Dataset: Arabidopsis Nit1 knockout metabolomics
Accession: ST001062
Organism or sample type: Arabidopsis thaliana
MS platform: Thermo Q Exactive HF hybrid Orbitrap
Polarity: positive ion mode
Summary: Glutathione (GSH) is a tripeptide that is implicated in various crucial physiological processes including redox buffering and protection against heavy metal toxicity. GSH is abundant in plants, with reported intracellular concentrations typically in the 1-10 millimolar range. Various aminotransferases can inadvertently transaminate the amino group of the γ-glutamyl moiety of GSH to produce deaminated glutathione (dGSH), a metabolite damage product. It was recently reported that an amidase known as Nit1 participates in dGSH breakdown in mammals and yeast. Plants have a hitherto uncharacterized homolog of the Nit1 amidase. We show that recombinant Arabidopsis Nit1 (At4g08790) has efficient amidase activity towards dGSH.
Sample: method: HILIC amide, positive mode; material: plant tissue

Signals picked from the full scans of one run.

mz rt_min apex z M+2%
118.0652 2.01 3.9e6 - -
109.0432 2.01 2.6e6 - -
109.0455 2.01 1.6e6 - -
316.1393 2.01 1.2e6 1 -
105.0336 2.02 1.2e6 - -
133.1013 2.03 4.3e6 - -
155.0703 2.04 5.8e6 1 -
179.0739 2.04 4.5e6 1 5
161.0632 2.04 3.8e6 1 -
137.0962 2.04 3.3e6 - -
137.0599 2.04 2.6e6 - -
130.0500 2.04 1.9e6 - -
225.0757 2.04 1.8e6 - -
95.0492 2.04 1.4e6 - -
388.2335 2.04 1.3e6 - -
67.0544 2.04 9.8e5 - -
127.1231 2.04 2.0e6 1 -
102.1279 2.05 4.2e6 - -
146.9804 2.06 6.3e6 - -
146.0602 2.06 2.9e6 1 -
207.0767 2.06 2.4e6 1 -
369.1912 2.07 8.7e6 1 -
223.1331 2.07 7.4e6 1 -
102.1279 2.07 5.3e6 - -
88.0758 2.07 4.4e6 - -
130.0500 2.07 2.5e6 - -
130.1591 2.07 2.4e6 - -
160.0758 2.07 1.2e6 - -
183.0654 2.07 1.2e6 - -
392.0747 2.09 2.3e6 1 -
107.0856 2.09 2.0e6 - -
376.1008 2.09 1.3e6 1 -
432.2596 2.10 1.5e6 - -
302.1601 2.11 6.9e6 1 -
387.2018 2.11 4.8e6 1 4
189.1276 2.11 3.8e6 1 -
86.0601 2.11 2.5e6 - -
149.0962 2.11 1.9e6 1 -
180.0868 2.11 6.1e6 - -
165.1276 2.11 5.9e6 1 -
183.1382 2.11 3.4e6 1 -
145.0497 2.11 2.9e6 1 -
425.1577 2.11 2.9e6 1 7
147.1169 2.11 2.8e6 1 -
123.0442 2.11 2.5e6 1 -
146.0813 2.11 2.4e6 - -
323.0531 2.11 2.1e6 1 8
220.0818 2.11 1.9e6 - -
307.0791 2.11 1.8e6 - -
123.0806 2.11 1.7e6 - -
167.1068 2.11 1.6e6 1 -
409.1836 2.11 1.5e6 1 -
127.0391 2.11 1.4e6 - -
163.0602 2.11 1.3e6 - -
105.0700 2.11 1.1e6 - -
136.0618 2.13 2.7e6 - -
85.0285 2.13 2.1e6 - -
97.0286 2.13 1.8e6 - -
131.1624 2.13 1.3e6 - -
110.9934 2.13 1.1e6 - -
137.0962 2.14 8.5e6 - -
155.1544 2.15 2.4e6 - -
526.2652 2.15 2.1e6 1 -
393.1888 2.15 2.1e6 1 -
135.0805 2.15 1.8e6 - -
437.1214 2.15 1.8e6 1 -
121.1013 2.15 1.4e6 - -
101.0599 2.15 1.2e6 - -
421.1474 2.15 1.1e6 1 -
409.1627 2.16 4.4e6 1 6
195.0623 2.16 3.1e6 - -
280.1393 2.16 2.5e6 1 -
438.0939 2.16 2.2e6 1 10
245.1023 2.16 1.4e6 1 -
263.1128 2.16 1.3e6 1 -
256.9840 2.16 1.0e6 - -
136.0619 2.17 8.5e6 1 -
74.5225 2.17 2.3e6 - -
103.9556 2.17 1.5e6 - -
360.0192 2.17 1.1e6 - -
121.9663 2.17 1.0e6 - -
372.2102 2.18 5.8e6 1 -
192.1465 2.18 4.6e6 1 -
149.1326 2.18 2.4e6 - -
416.2646 2.18 2.4e6 1 -
404.1557 2.18 2.2e6 1 -
134.1046 2.18 2.0e6 - -
310.1322 2.18 1.8e6 1 -
74.5239 2.18 1.5e6 - -
170.1177 2.20 6.3e6 1 -
366.2126 2.20 5.9e6 1 -
188.1283 2.20 3.3e6 - -
197.1174 2.20 2.2e6 1 -
376.1969 2.20 2.1e6 - -
187.1331 2.20 1.8e6 1 -
169.1224 2.20 1.4e6 - -
92.0370 2.20 1.1e6 - -
157.0973 2.20 1.1e6 - -
319.1503 2.21 3.5e6 1 -
268.1394 2.21 1.9e6 1 -
207.1018 2.21 1.6e6 1 -
385.1860 2.21 1.3e6 1 -
224.0767 2.21 8.3e6 1 -
274.1288 2.21 1.0e6 - -
233.1651 2.22 1.0e6 - -
175.1483 2.24 1.3e6 1 -
100.0758 2.27 8.9e6 - -
288.1444 2.28 8.8e6 1 -
173.0711 2.28 5.7e6 1 -
431.3927 2.28 5.1e6 1 4
88.0758 2.28 3.8e6 - -
418.2075 2.28 2.7e6 1 -
206.0662 2.28 1.3e6 - -
227.1279 2.28 1.0e6 1 -
282.1550 2.29 5.1e6 - -
223.1331 2.29 3.5e6 1 -
91.0543 2.29 2.0e6 - -
439.2231 2.29 2.0e6 1 -
239.1280 2.29 1.6e6 1 -
156.0656 2.29 1.1e6 - -
225.1487 2.32 6.3e6 - -
243.0977 2.32 2.8e6 1 -
186.0763 2.32 2.2e6 - -
189.0395 2.32 1.5e6 - -
130.1591 2.33 6.5e6 1 -
116.1435 2.33 1.7e6 - -
283.1213 2.34 2.9e6 1 -
121.0683 2.34 2.5e6 - -
184.0606 2.34 2.4e6 - -
290.0694 2.34 1.9e6 1 -
183.0654 2.34 1.5e6 1 -
321.0771 2.34 1.5e6 - -
362.1449 2.34 1.4e6 - -
188.0919 2.34 1.2e6 - -
205.1225 2.34 1.1e6 - -
403.3614 2.35 6.0e6 1 3
176.0708 2.35 4.8e6 1 -
207.1784 2.35 1.2e6 - -
300.1479 2.35 1.2e6 - -
170.0813 2.35 1.1e6 - -
242.0872 2.36 3.7e6 1 -
77.5395 2.36 5.5e6 - -
77.5409 2.36 3.2e6 - -
309.1577 2.36 1.5e6 - -
100.0758 2.38 8.1e6 - -
102.0551 2.39 5.4e6 - -
368.0836 2.39 5.3e6 1 7
266.1600 2.39 2.6e6 1 -
118.0652 2.39 2.5e6 - -
388.2003 2.39 2.3e6 - -
92.0370 2.39 1.1e6 - -
149.1366 2.44 1.6e6 - -
375.3300 2.45 7.5e6 1 2
316.1393 2.45 1.8e6 1 -
298.1863 2.46 6.7e6 1 -
381.1144 2.46 6.4e6 1 -
239.0916 2.46 6.3e6 1 -
346.0772 2.46 6.0e6 1 -
120.0445 2.46 3.0e6 - -
328.0666 2.46 2.9e6 1 -
281.1597 2.46 2.9e6 1 -
119.1068 2.46 2.5e6 1 -
322.1863 2.46 2.2e6 1 -
532.2181 2.46 1.7e6 1 -
171.0765 2.46 1.3e6 - -
464.2132 2.46 1.2e6 1 -
326.1600 2.46 1.2e6 - -
310.0239 2.46 1.1e6 - -
160.0758 2.46 1.1e6 - -
109.0432 2.46 9.9e5 - -
254.1389 2.46 5.5e6 1 -
118.0652 2.46 3.2e6 - -
257.1022 2.46 2.5e6 1 -
138.0551 2.46 1.3e6 - -
122.0965 2.46 1.2e6 - -
161.0446 2.46 1.2e6 - -
144.1384 2.47 2.8e6 1 -
101.0598 2.47 2.5e6 - -
144.9823 2.48 7.5e6 - -
271.1655 2.48 5.0e6 - -
164.0741 2.48 3.3e6 - -
221.1174 2.48 2.8e6 1 -
155.0703 2.48 1.8e6 - -
130.1591 2.48 1.8e6 - -
313.0323 2.48 1.4e6 - -
300.0931 2.48 1.2e6 - -
124.0871 2.49 1.0e6 - -
113.0234 2.51 4.4e6 - -
275.0763 2.51 3.1e6 - -
369.1911 2.51 1.9e6 - -
112.0394 2.51 1.8e6 - -
136.0618 2.51 1.7e6 - -
403.3613 2.51 1.6e6 - -
163.0602 2.51 1.2e6 - -
175.1482 2.51 1.2e6 1 -
280.1393 2.51 1.1e6 - -
203.1578 2.53 4.3e6 - -
302.1600 2.53 3.0e6 1 -
342.2126 2.53 2.0e6 1 -
85.0285 2.53 1.9e6 - -
179.1431 2.53 1.1e6 - -
197.0672 2.53 9.9e5 - -
100.0758 2.54 8.1e6 - -
132.1020 2.54 3.2e6 - -
145.0497 2.54 2.6e6 - -
532.2182 2.54 1.3e6 1 -
458.2177 2.55 5.8e6 1 3
285.0971 2.55 4.3e6 1 -
165.1275 2.55 3.9e6 - -
133.1012 2.55 3.0e6 - -
234.1338 2.55 2.4e6 1 -
183.1381 2.55 2.2e6 - -
107.0856 2.55 1.9e6 1 -
123.0441 2.55 1.6e6 - -
149.0962 2.55 1.4e6 - -
425.1575 2.55 1.3e6 1 -
167.1067 2.55 1.2e6 - -
121.1013 2.55 1.0e6 - -
323.0532 2.55 1.0e6 - -
268.1394 2.55 9.8e5 - -
192.0656 2.56 7.0e6 1 -
266.2440 2.56 3.4e6 1 -
161.1108 2.56 3.1e6 - -
189.1275 2.56 3.0e6 1 -
123.0805 2.56 1.5e6 - -
243.0976 2.56 1.4e6 - -
146.1176 2.57 4.4e6 1 7
147.1169 2.57 1.7e6 1 -
375.3299 2.57 1.3e6 - -
74.0965 2.57 1.2e6 - -
81.0336 2.58 1.5e6 - -
224.1283 2.60 3.2e6 1 -
133.1012 2.60 6.2e6 1 -
205.1225 2.60 1.1e6 1 -
209.1538 2.61 7.7e6 1 -
237.1124 2.61 7.2e6 1 -
371.2068 2.61 7.2e6 1 3
359.1704 2.61 4.1e6 1 -
137.0962 2.61 3.9e6 1 -
197.1174 2.61 3.5e6 1 -
116.0707 2.61 3.5e6 1 -
207.0766 2.61 2.1e6 1 -
366.2125 2.61 1.8e6 - -
442.1711 2.61 1.8e6 1 -
284.1131 2.61 1.7e6 1 -
282.1549 2.61 1.5e6 - -
298.0560 2.61 1.4e6 - -
190.1075 2.61 1.3e6 - -
376.1969 2.61 1.3e6 - -
92.0370 2.61 1.1e6 - -
88.0758 2.62 3.7e6 - -
341.1711 2.62 2.4e6 1 -
189.1421 2.62 2.1e6 - -
535.1814 2.62 1.0e6 1 -
176.1469 2.63 2.5e6 - -
306.1548 2.63 1.1e6 1 -
299.0530 2.64 7.2e6 1 6
178.0898 2.64 1.9e6 - -
69.5293 2.64 1.2e6 - -
262.0713 2.64 1.2e6 1 -
146.0812 2.64 1.1e6 - -
387.2017 2.65 5.0e6 1 -
283.0791 2.65 3.1e6 1 -
170.0813 2.65 3.0e6 1 -
288.1444 2.65 2.4e6 1 -
98.0602 2.65 1.3e6 - -
137.0598 2.65 1.1e6 - -
83.0605 2.66 1.0e6 - -
123.0918 2.67 1.4e6 - -
132.1020 2.67 1.2e6 - -
144.9823 2.68 5.8e6 - -
135.0918 2.68 1.6e6 - -
88.1122 2.70 3.6e6 - -
130.0500 2.72 7.1e6 - -
352.1507 2.72 5.9e6 1 -
103.0577 2.72 4.0e6 - -
192.0504 2.72 3.9e6 1 -
223.1331 2.72 3.9e6 - -
88.0758 2.72 3.6e6 - -
80.1342 2.72 2.9e6 - -
280.1030 2.72 2.4e6 - -
132.0656 2.72 2.2e6 1 -
162.1312 2.72 2.1e6 - -
114.0551 2.72 2.0e6 - -
506.2389 2.72 1.8e6 1 -
266.1600 2.72 1.3e6 1 -
139.9148 2.72 1.2e6 - -
160.0758 2.72 9.8e5 - -
418.2075 2.73 5.6e6 1 3
173.0711 2.73 1.3e6 - -
296.1707 2.73 1.1e6 - -
245.0659 2.73 1.0e6 - -
239.1281 2.73 9.8e5 - -
100.0758 2.74 7.6e6 - -
457.2337 2.75 3.9e6 1 -
131.0639 2.75 1.4e6 - -
100.0758 2.76 7.7e6 - -
88.1122 2.77 5.2e6 1 -
156.1384 2.77 2.2e6 - -
100.0758 2.77 7.2e6 - -
114.1279 2.78 4.4e6 1 -
111.0918 2.78 2.4e6 - -
118.1227 2.79 2.9e6 - -
102.1278 2.79 1.6e6 - -
147.0917 2.79 1.5e6 - -
409.1108 2.80 5.0e6 1 -
432.1868 2.80 4.1e6 - -
364.0877 2.80 4.1e6 - -
119.0493 2.80 3.7e6 - -
795.2321 2.80 2.1e6 1 -
192.0420 2.80 1.8e6 - -
347.0612 2.80 1.5e6 - -
221.1286 2.80 1.5e6 - -
386.1210 2.81 4.6e6 - -
91.0543 2.81 3.0e6 - -
132.1384 2.81 1.6e6 - -
109.0761 2.81 1.6e6 - -
209.1286 2.81 5.3e6 1 -
204.1132 2.81 1.8e6 - -
291.2360 2.82 8.3e6 1 -
232.1197 2.82 1.2e6 - -
100.0758 2.83 8.2e6 - -
158.0272 2.83 5.5e6 1 -
121.0761 2.83 1.1e6 - -
161.1108 2.83 1.4e6 - -
225.0657 2.84 4.3e6 - -
310.1498 2.84 2.9e6 - -
207.0563 2.84 2.3e6 - -
225.0589 2.84 1.8e6 - -
790.2768 2.84 1.7e6 - -
181.0859 2.84 1.4e6 - -
242.1027 2.84 1.2e6 - -
176.0426 2.84 1.2e6 - -
101.0367 2.84 1.1e6 - -
142.0976 2.86 1.9e6 - -
111.0918 2.87 3.8e6 1 -
298.1863 2.87 2.0e6 1 -
147.0442 2.87 6.1e6 1 -
207.0768 2.87 1.9e6 - -
209.0702 2.87 1.9e6 - -
179.0705 2.87 1.1e6 - -
568.2394 2.88 1.3e6 1 -
193.0496 2.88 1.2e6 - -
265.1075 2.88 1.1e6 - -
433.1902 2.88 9.9e5 - -
130.1228 2.89 3.5e6 1 -
88.0758 2.89 3.3e6 - -
124.0871 2.89 1.3e6 - -
209.1537 2.89 7.3e6 1 -
598.2499 2.89 5.6e6 1 -
406.2440 2.89 3.9e6 1 -
538.2288 2.89 3.3e6 1 -
219.1128 2.89 2.1e6 - -
371.2068 2.89 1.4e6 - -
289.0556 2.89 1.3e6 - -
191.1431 2.90 3.5e6 - -
200.0919 2.90 2.2e6 - -
227.1642 2.90 1.7e6 1 -
207.0768 2.90 1.4e6 - -
368.0836 2.90 1.3e6 - -
281.1597 2.90 1.0e6 - -
190.1075 2.92 1.5e6 - -
328.0665 2.92 1.1e6 - -
194.1177 2.93 3.3e6 - -
118.1227 2.94 1.4e6 - -
95.0856 2.94 8.6e6 - -
299.0530 2.94 3.6e6 1 7
123.0805 2.94 3.3e6 - -
196.0641 2.94 2.2e6 - -
782.5692 2.94 1.6e6 1 -
283.0790 2.94 1.4e6 - -
476.2283 2.97 2.9e6 1 -
163.1118 2.97 8.0e6 1 -
189.1275 2.97 7.1e6 1 -
161.1326 2.97 6.9e6 1 -
425.1575 2.97 4.5e6 1 6
119.0856 2.97 3.7e6 1 -
346.0772 2.97 3.4e6 - -
179.1432 2.97 3.4e6 1 -
113.0346 2.97 3.1e6 1 5
176.0378 2.97 2.6e6 - -
129.1023 2.97 2.5e6 - -
113.0598 2.97 2.5e6 1 -
432.2594 2.97 2.3e6 - -
165.1275 2.97 2.2e6 1 -
117.0734 2.97 1.9e6 - -
151.0755 2.97 1.8e6 - -
121.1013 2.97 1.6e6 - -
101.1074 2.97 1.5e6 - -
107.0856 2.97 1.4e6 - -
339.1078 2.97 1.4e6 1 -
409.1835 2.97 1.4e6 1 -
143.0816 2.97 1.3e6 - -
369.1911 2.97 1.3e6 1 -
92.0370 2.97 1.2e6 - -
105.0700 2.97 1.1e6 - -
198.1126 2.97 1.0e6 - -
95.0605 2.99 4.8e6 - -
204.1134 3.02 4.7e6 1 -
113.0346 3.02 2.5e6 - -
